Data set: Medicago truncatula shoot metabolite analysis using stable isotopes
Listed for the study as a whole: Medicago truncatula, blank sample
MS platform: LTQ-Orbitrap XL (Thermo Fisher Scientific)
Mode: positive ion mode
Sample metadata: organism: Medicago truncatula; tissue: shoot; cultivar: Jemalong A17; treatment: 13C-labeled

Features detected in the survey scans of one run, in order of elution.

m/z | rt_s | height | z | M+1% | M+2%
356.155 | 1569 | 6.4e5 | - | - | -
429.244 | 1569 | 4.9e5 | - | - | -
227.593 | 1569 | 4.5e5 | - | - | -
227.091 | 1569 | 4.4e5 | - | - | -
228.094 | 1569 | 4.1e5 | - | - | -
435.203 | 1569 | 4.0e5 | - | - | -
411.214 | 1569 | 3.8e5 | - | - | -
339.148 | 1569 | 3.8e5 | - | - | -
458.279 | 1569 | 3.5e5 | - | - | -
355.152 | 1569 | 3.1e5 | - | - | -
228.596 | 1569 | 2.6e5 | - | - | -
428.241 | 1569 | 2.6e5 | - | - | -
338.144 | 1569 | 2.2e5 | - | - | -
457.276 | 1569 | 2.0e5 | - | - | -
410.211 | 1569 | 1.5e5 | - | - | -
324.147 | 1569 | 1.5e5 | - | - | -
325.151 | 1569 | 1.3e5 | - | - | -
323.144 | 1569 | 1.3e5 | - | - | -
354.148 | 1569 | 1.2e5 | - | - | -
1097.549 | 1575 | 6.0e5 | 1 | 80 | 75
827.444 | 1575 | 5.3e5 | 1 | 52 | 22
1113.511 | 1575 | 3.3e5 | 1 | 75 | 47
1111.595 | 1575 | 3.3e5 | 1 | 93 | 93
965.507 | 1575 | 3.0e5 | 1 | 88 | 80
929.476 | 1575 | 2.9e5 | 1 | 61 | 32
971.527 | 1575 | 2.7e5 | 1 | 85 | 79
1136.587 | 1575 | 2.7e5 | 1 | 79 | 50
968.517 | 1575 | 2.5e5 | 1 | 81 | 89
798.437 | 1575 | 2.4e5 | 1 | 34 | -
121.281 | 1575 | 2.1e5 | - | - | -
975.540 | 1575 | 2.1e5 | 1 | 85 | 84
1120.596 | 1575 | 2.1e5 | 1 | 91 | 94
522.343 | 1575 | 1.4e5 | - | - | -
121.393 | 1575 | 1.4e5 | - | - | -
819.448 | 1575 | 1.2e5 | 1 | 78 | -
523.346 | 1575 | 1.2e5 | - | - | -
573.268 | 1578 | 1.2e5 | 2 | 75 | -
1134.673 | 1583 | 6.1e5 | 1 | 111 | -
1133.670 | 1583 | 5.1e5 | - | - | -
995.448 | 1583 | 4.9e5 | 1 | 57 | -
